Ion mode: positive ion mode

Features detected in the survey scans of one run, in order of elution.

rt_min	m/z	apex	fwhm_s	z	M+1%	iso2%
0.13	142.955	1.7e1	4	-	-	-
0.14	156.967	6.1e0	4	-	-	-
0.14	116.950	6.1e0	4	-	-	-
0.14	143.961	2.4e1	11	-	-	-
0.18	107.951	1.1e1	4	-	-	-
0.19	135.949	1.1e1	3	-	-	-
0.19	102.092	7.8e0	10	-	-	-
0.19	195.914	9.1e0	8	-	-	-
0.22	145.926	1.6e1	5	-	-	-
0.22	102.087	1.1e1	5	-	-	-
0.22	130.007	1.0e1	6	-	-	-
0.22	111.027	9.1e0	4	-	-	-
0.25	139.963	1.3e1	3	-	-	-
0.25	186.961	2.7e1	5	-	-	-
0.28	112.957	1.4e1	3	-	-	-
0.30	186.954	2.0e1	4	-	-	-
0.30	139.026	7.1e0	6	-	-	-
0.30	107.959	8.1e0	3	-	-	-
0.32	111.975	7.1e0	6	-	-	-
0.34	186.958	2.5e1	6	-	-	-
0.34	117.938	2.1e1	8	-	-	-
0.36	143.962	2.3e1	5	-	-	-
0.37	156.969	7.3e0	5	-	-	-
0.38	118.941	8.1e0	5	-	-	-
0.41	145.927	2.4e1	8	-	-	-
0.43	163.941	6.1e0	6	-	-	-
0.45	135.943	1.8e1	6	-	-	-
0.46	130.010	8.9e0	10	-	-	-
0.47	111.034	6.1e0	3	-	-	-
0.49	130.965	4.0e1	4	-	-	-
0.49	117.934	2.9e1	11	-	-	-
0.52	118.940	1.3e1	4	-	-	-
0.52	102.012	1.1e1	7	-	-	-
0.53	186.956	2.5e1	8	-	-	-
0.53	142.956	9.1e0	3	-	-	-
0.55	112.959	1.7e1	3	-	-	-
0.56	106.989	7.0e0	3	-	-	-
0.57	130.967	4.4e1	11	-	-	-
0.57	143.961	2.3e1	9	-	-	-
0.57	107.951	9.1e0	8	-	-	-
0.58	182.976	9.6e0	3	-	-	-
0.61	117.939	2.3e1	9	-	-	-
0.62	130.002	7.8e0	4	-	-	-
0.63	107.946	9.6e0	5	-	-	-
0.63	106.995	6.3e0	6	-	-	-
0.63	113.964	5.3e1	17	-	-	-
0.63	118.943	1.8e1	4	-	-	-
0.65	139.956	1.1e1	4	-	-	-
0.66	128.953	3.4e1	6	-	-	-
0.67	145.925	1.9e1	6	-	-	-
0.69	146.165	5.1e1	4	-	-	-
0.69	109.962	1.3e1	3	-	-	-
0.70	411.918	4.8e1	3	-	-	-
0.70	170.069	1.8e1	4	-	-	-
0.71	526.898	5.6e1	3	-	-	-
0.71	528.876	4.2e1	3	-	-	-
0.71	386.921	3.9e1	3	-	-	-
0.71	327.898	3.5e1	3	-	-	-
0.71	133.001	3.1e1	5	-	-	-
0.71	115.991	2.7e1	2	-	-	-
0.71	110.264	2.7e1	3	-	-	-
0.71	149.955	2.5e1	5	-	-	-
0.71	498.901	2.5e1	4	-	-	-
0.72	100.023	4.8e1	4	-	-	-
0.72	301.902	4.8e1	3	-	-	-
0.72	525.903	4.8e1	4	-	-	-
0.72	296.942	4.6e1	4	-	-	-
0.72	256.938	4.4e1	4	-	-	-
0.72	117.946	3.9e1	4	1	15	-
0.72	481.848	3.4e1	2	-	-	-
0.72	226.987	2.9e1	4	-	-	-
0.72	130.020	2.8e1	4	-	-	-
0.72	681.835	1.5e1	4	-	-	-
0.72	134.994	7.6e0	3	-	-	-
0.72	840.829	6.1e0	4	-	-	-
0.73	263.937	4.3e1	3	-	-	-
0.73	105.004	3.4e1	4	-	-	-
0.73	151.948	1.4e1	4	-	-	-
0.73	870.821	1.2e1	3	-	-	-
0.78	426.824	5.1e1	2	-	-	-
0.79	1212.402	5.3e1	4	-	-	-
0.79	1217.400	3.9e1	2	-	-	-
0.84	343.092	2.8e1	3	-	-	-
0.85	176.891	3.5e1	4	-	-	-
0.85	298.994	3.2e1	4	-	-	-
0.85	149.064	5.2e1	3	-	-	-
0.86	252.975	5.0e1	3	-	-	-
0.86	177.062	4.4e1	3	-	-	-
0.87	118.089	3.3e1	3	-	-	-
0.88	203.054	4.7e1	5	-	-	-
0.88	247.057	3.1e1	3	-	-	-
0.90	513.122	2.2e1	2	-	-	-
0.90	249.036	5.3e1	4	-	-	-
0.93	441.106	5.3e1	4	-	-	-
0.94	1067.300	3.9e1	2	-	-	-
0.94	133.062	3.9e1	4	-	-	-
0.94	109.028	3.8e1	4	-	-	-
0.95	136.061	5.2e1	4	-	-	-
0.95	265.017	5.1e1	5	-	-	-
0.95	525.155	4.7e1	3	-	-	-
0.95	152.057	4.5e1	3	-	-	-
0.95	631.141	3.5e1	3	-	-	-
0.95	397.044	2.2e1	7	-	-	-
0.96	836.130	5.3e1	3	1	85	-
0.96	1239.188	3.9e1	2	-	-	-
0.98	210.944	3.6e1	5	-	-	-
0.98	861.109	2.2e1	7	-	-	-
0.98	133.055	2.0e1	4	-	-	-
1.00	652.937	2.7e1	5	-	-	-
1.01	490.176	2.0e1	3	-	-	-
1.01	433.017	1.6e1	7	-	-	-
1.01	261.047	2.3e1	6	-	-	-
1.01	147.083	1.8e1	5	-	-	-
1.03	553.037	1.1e1	4	-	-	-
1.03	105.112	1.0e1	6	-	-	-
1.04	305.134	1.4e1	5	-	-	-
1.05	247.045	3.6e1	9	-	-	-
1.05	104.067	8.3e0	7	-	-	-
1.06	126.966	8.1e0	5	-	-	-
1.07	133.058	2.1e1	5	-	-	-
1.07	102.057	1.5e1	6	-	-	-
1.10	421.848	6.4e0	3	-	-	-
1.11	543.125	1.5e1	5	-	-	-
1.11	131.050	7.1e0	5	-	-	-
1.12	143.959	7.1e0	3	-	-	-
1.12	125.023	8.3e0	2	-	-	-
1.12	394.995	8.1e0	4	-	-	-
1.13	102.052	1.1e1	5	-	-	-
1.14	134.049	1.4e1	5	-	-	-
1.15	277.966	4.6e1	4	-	-	-
1.15	227.016	1.8e1	6	-	-	-
1.15	143.032	1.8e1	11	-	-	-
1.15	114.972	6.3e0	7	-	-	-
1.16	115.039	1.6e1	5	-	-	-
1.16	129.021	9.1e0	2	-	-	-
1.18	169.010	3.7e1	14	-	-	-
1.18	113.025	2.3e1	3	-	-	-
1.22	276.117	3.9e1	3	-	-	-
1.22	130.048	2.5e1	5	-	-	-
1.22	147.073	1.4e1	8	-	-	-
1.22	259.963	1.2e1	3	-	-	-
1.22	138.054	8.1e0	5	-	-	-
1.23	365.115	1.5e1	4	-	-	-
1.23	105.112	6.1e0	5	-	-	-
1.23	158.962	1.6e1	6	-	-	-
1.24	127.038	1.3e1	5	-	-	-
1.25	157.015	2.2e1	8	-	-	-
1.26	139.022	7.6e0	4	-	-	-
1.28	277.105	3.9e1	5	-	-	-
1.29	152.058	5.0e1	5	-	-	-
1.29	116.067	8.1e0	9	-	-	-
1.30	189.038	1.2e1	5	-	-	-
1.31	101.024	1.7e1	5	-	-	-
1.31	459.208	1.1e1	2	-	-	-
1.31	358.939	7.1e0	6	-	-	-
1.32	130.086	2.6e1	2	-	-	-
1.33	161.092	4.3e1	3	-	-	-
1.33	260.966	7.2e0	4	-	-	-
1.34	158.967	2.8e1	3	-	-	-
1.34	130.049	2.3e1	6	-	-	-
1.34	102.054	8.1e0	5	-	-	-
1.35	128.952	2.5e1	5	-	-	-
1.36	263.016	3.8e1	7	-	-	-
1.37	127.036	1.3e1	6	-	-	-
1.39	113.963	2.3e1	6	-	-	-
1.40	128.948	2.2e1	5	-	-	-
1.42	277.034	3.0e1	6	-	-	-
1.42	134.047	1.8e1	4	-	-	-
1.42	269.968	1.7e1	6	-	-	-
1.42	145.928	6.5e0	8	-	-	-
1.45	419.961	1.7e1	5	-	-	-
1.45	256.132	8.1e0	5	-	-	-
1.45	130.969	2.2e1	12	-	-	-
1.45	314.971	1.3e1	5	-	-	-
1.45	189.042	1.1e1	3	-	-	-
1.46	465.982	1.3e1	5	-	-	-
1.48	403.970	6.1e0	5	-	-	-
1.49	461.979	2.8e1	6	-	-	-
1.50	125.023	5.0e1	6	-	-	-
1.50	462.975	3.8e1	4	-	-	-
1.50	148.059	2.0e1	4	-	-	-
1.50	307.072	1.6e1	5	-	-	-
1.50	321.983	7.1e0	5	-	-	-
1.51	143.034	4.9e1	9	-	-	-
1.51	244.994	1.8e1	4	-	-	-
1.51	329.937	1.2e1	5	-	-	-
1.51	115.033	8.1e0	5	-	-	-
1.52	450.979	4.2e1	7	-	-	-
1.52	405.982	4.2e1	8	-	-	-
1.52	175.022	2.3e1	7	-	-	-
1.52	130.050	1.6e1	4	-	-	-
1.53	141.016	4.0e1	8	-	-	-
1.53	222.054	3.9e1	4	-	-	-
1.53	452.980	1.9e1	4	-	-	-
1.54	440.987	3.2e1	5	-	-	-
1.54	683.903	1.0e1	3	-	-	-
1.55	407.011	1.5e1	5	-	-	-
1.56	147.030	2.4e1	7	-	-	-
1.56	148.065	1.3e1	4	-	-	-
1.56	409.018	4.2e1	6	-	-	-
